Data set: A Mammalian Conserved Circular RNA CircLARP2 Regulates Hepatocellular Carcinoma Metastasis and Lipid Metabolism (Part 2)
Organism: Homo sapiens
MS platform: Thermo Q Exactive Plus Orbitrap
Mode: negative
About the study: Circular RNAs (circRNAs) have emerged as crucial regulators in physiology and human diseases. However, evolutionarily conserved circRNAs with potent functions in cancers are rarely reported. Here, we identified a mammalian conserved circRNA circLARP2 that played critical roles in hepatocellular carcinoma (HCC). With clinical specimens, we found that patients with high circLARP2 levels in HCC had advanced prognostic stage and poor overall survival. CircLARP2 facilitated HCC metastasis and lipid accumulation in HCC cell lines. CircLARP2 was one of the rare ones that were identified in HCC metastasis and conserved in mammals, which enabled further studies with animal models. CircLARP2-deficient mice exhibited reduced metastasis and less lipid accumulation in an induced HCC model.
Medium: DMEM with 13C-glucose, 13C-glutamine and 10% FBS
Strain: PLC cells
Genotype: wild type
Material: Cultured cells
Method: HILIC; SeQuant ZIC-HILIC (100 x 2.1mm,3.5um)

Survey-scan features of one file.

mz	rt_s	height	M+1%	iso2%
309.905	825	3.1e5	-	-
660.799	825	3.0e5	-	-
216.914	825	2.9e5	-	-
480.825	825	2.9e5	-	-
464.851	825	2.6e5	-	-
692.752	825	2.5e5	-	-
106.926	825	2.2e5	-	-
680.769	825	1.7e5	-	-
762.736	825	1.7e5	-	-
510.844	825	1.7e5	-	-
284.886	826	1.0e6	-	-
330.872	826	9.2e5	-	-
136.894	826	8.5e5	-	-
193.926	826	7.8e5	-	-
262.919	826	6.6e5	-	-
206.874	826	5.8e5	-	-
244.909	826	5.6e5	-	-
310.902	826	5.0e5	-	-
296.869	826	4.8e5	-	-
354.911	826	4.7e5	-	-
394.867	826	4.5e5	-	-
145.919	826	4.4e5	-	-
316.850	826	4.4e5	-	-
150.916	826	4.3e5	-	-
356.907	826	4.3e5	-	-
462.854	826	4.3e5	-	-
397.888	826	4.0e5	-	-
610.785	826	4.0e5	-	-
261.914	826	3.9e5	-	-
544.794	826	3.8e5	-	-
329.900	826	3.7e5	-	-
312.865	826	3.7e5	-	-
318.847	826	3.6e5	-	-
298.865	826	3.4e5	-	-
626.761	826	3.3e5	-	-
476.807	826	3.3e5	-	-
250.864	826	3.3e5	-	-
548.814	826	3.1e5	-	-
264.915	826	3.0e5	-	-
640.829	826	3.0e5	-	-
624.764	826	2.8e5	-	-
330.831	826	2.8e5	-	-
314.861	826	2.7e5	-	-
612.781	826	2.7e5	-	-
488.790	826	2.6e5	-	-
492.898	826	2.6e5	-	-
678.772	826	2.6e5	-	-
410.842	826	2.6e5	-	-
508.847	826	2.5e5	-	-
278.914	826	2.5e5	-	-
150.884	826	2.3e5	-	-
530.842	826	2.2e5	-	-
252.859	826	2.2e5	-	-
594.809	826	2.1e5	-	-
662.823	826	2.0e5	-	-
286.882	826	2.0e5	-	-
163.913	826	2.0e5	-	-
246.904	826	1.9e5	-	-
130.928	826	1.9e5	-	-
184.889	826	1.9e5	-	-
152.880	826	1.9e5	-	-
726.791	826	1.8e5	-	-
576.836	826	1.8e5	-	-
140.887	826	1.8e5	-	-
546.791	826	1.7e5	-	-
320.961	826	1.7e5	-	-
628.757	826	1.7e5	-	-
258.979	826	1.7e5	-	-
262.900	826	1.7e5	-	-
504.854	826	6.9e5	25	-
676.775	826	2.9e5	-	-
115.929	826	2.3e5	-	-
402.916	826	2.0e5	-	-
606.792	826	8.2e5	22	63
424.911	826	6.8e5	-	-
542.797	826	5.8e5	-	-
149.937	826	5.3e5	-	-
594.836	826	4.8e5	-	-
572.842	826	4.6e5	-	-
208.870	826	4.5e5	-	-
674.779	826	4.0e5	-	-
490.785	826	3.0e5	-	-
147.921	826	2.9e5	-	-
754.723	826	2.2e5	-	-
596.831	826	1.9e5	-	-
526.849	826	9.8e5	14	38
145.941	826	8.2e5	-	-
356.924	826	7.8e5	-	-
327.876	826	4.9e5	-	-
474.809	826	4.5e5	-	-
337.862	826	3.4e5	-	-
574.839	826	3.3e5	-	-
303.911	826	2.7e5	-	-
332.826	826	2.6e5	-	-
724.795	826	2.2e5	-	-
183.898	826	2.1e5	-	-
622.857	826	1.7e5	-	-
146.997	827	1.1e6	-	-
582.803	827	1.1e6	-	-
232.891	827	9.7e5	-	-
438.863	827	7.7e5	-	-
203.060	827	7.3e5	-	-
486.882	827	7.1e5	23	-
656.807	827	6.8e5	23	55
506.851	827	6.8e5	20	-
718.778	827	6.2e5	22	44
456.837	827	6.2e5	-	-
280.892	827	6.1e5	-	-
279.894	827	5.3e5	-	-
600.775	827	5.2e5	-	-
584.798	827	5.1e5	-	-
278.876	827	5.0e5	-	-
602.771	827	5.0e5	-	-
668.763	827	4.7e5	-	-
524.825	827	4.3e5	-	-
670.758	827	4.1e5	-	-
554.869	827	3.9e5	-	-
586.796	827	3.7e5	-	-
132.981	827	3.7e5	-	-
175.951	827	3.7e5	-	-
592.812	827	3.6e5	-	-
234.887	827	3.5e5	-	-
736.750	827	3.4e5	-	-
654.783	827	3.1e5	-	-
634.812	827	3.1e5	-	-
138.890	827	3.1e5	-	-
526.821	827	3.0e5	-	-
566.825	827	2.7e5	-	-
127.873	827	2.7e5	-	-
738.746	827	2.6e5	-	-
129.879	827	2.6e5	-	-
672.756	827	2.6e5	-	-
568.823	827	2.5e5	-	-
616.840	827	2.5e5	-	-
341.856	827	2.3e5	-	-
548.852	827	2.3e5	-	-
329.874	827	2.3e5	-	-
467.819	827	2.2e5	-	-
187.889	827	2.0e5	-	-
722.770	827	1.9e5	-	-
313.855	827	1.9e5	-	-
339.857	827	1.8e5	-	-
604.768	827	1.7e5	-	-
702.800	827	1.7e5	-	-
564.830	827	9.1e5	-	-
189.932	827	7.6e5	-	-
312.857	827	4.8e5	-	-
130.966	827	4.8e5	-	-
449.847	827	3.1e5	-	-
786.766	827	2.4e5	-	-
604.794	827	2.1e5	-	-
848.736	827	2.0e5	-	-
780.748	827	1.9e5	-	-
164.969	827	1.8e5	-	-
632.817	827	1.1e6	-	-
638.834	827	8.2e5	-	-
145.942	827	6.5e5	-	-
294.885	827	5.9e5	-	-
314.853	827	3.5e5	-	-
768.793	827	2.5e5	-	-
586.821	827	2.4e5	-	-
636.810	827	2.2e5	-	-
535.807	827	1.8e5	-	-
101.952	827	1.7e5	-	-
700.805	828	5.8e5	-	-
135.913	828	4.7e5	-	-
179.903	828	4.2e5	-	-
125.884	828	2.3e5	-	-
296.881	828	2.1e5	-	-
387.877	828	2.1e5	-	-
706.822	828	2.0e5	-	-
127.881	828	1.8e5	-	-
137.910	828	1.7e5	-	-
169.874	828	1.7e5	-	-
517.834	828	1.7e5	-	-
321.904	828	2.7e5	-	-
456.862	828	2.3e5	-	-
576.863	828	5.9e5	-	-
644.851	828	1.8e5	-	-
380.845	828	1.8e5	-	-
524.849	828	1.7e5	-	-
218.982	829	2.0e5	-	-
446.906	829	4.2e5	-	-
257.919	829	2.0e5	-	-
874.594	830	2.4e5	-	-
136.872	830	2.1e5	-	-
872.574	830	1.7e5	-	-
864.561	830	8.9e5	56	60
861.552	830	6.0e5	65	-
883.535	830	4.6e5	50	-
170.833	830	4.2e5	-	-
166.994	830	3.9e5	-	-
860.530	830	3.3e5	-	-
230.956	830	2.8e5	-	-
877.605	830	2.7e5	-	-
835.535	830	2.6e5	-	-
836.539	830	2.5e5	71	86
613.367	830	2.4e5	-	-
873.591	830	2.4e5	-	-
760.514	830	2.3e5	66	-
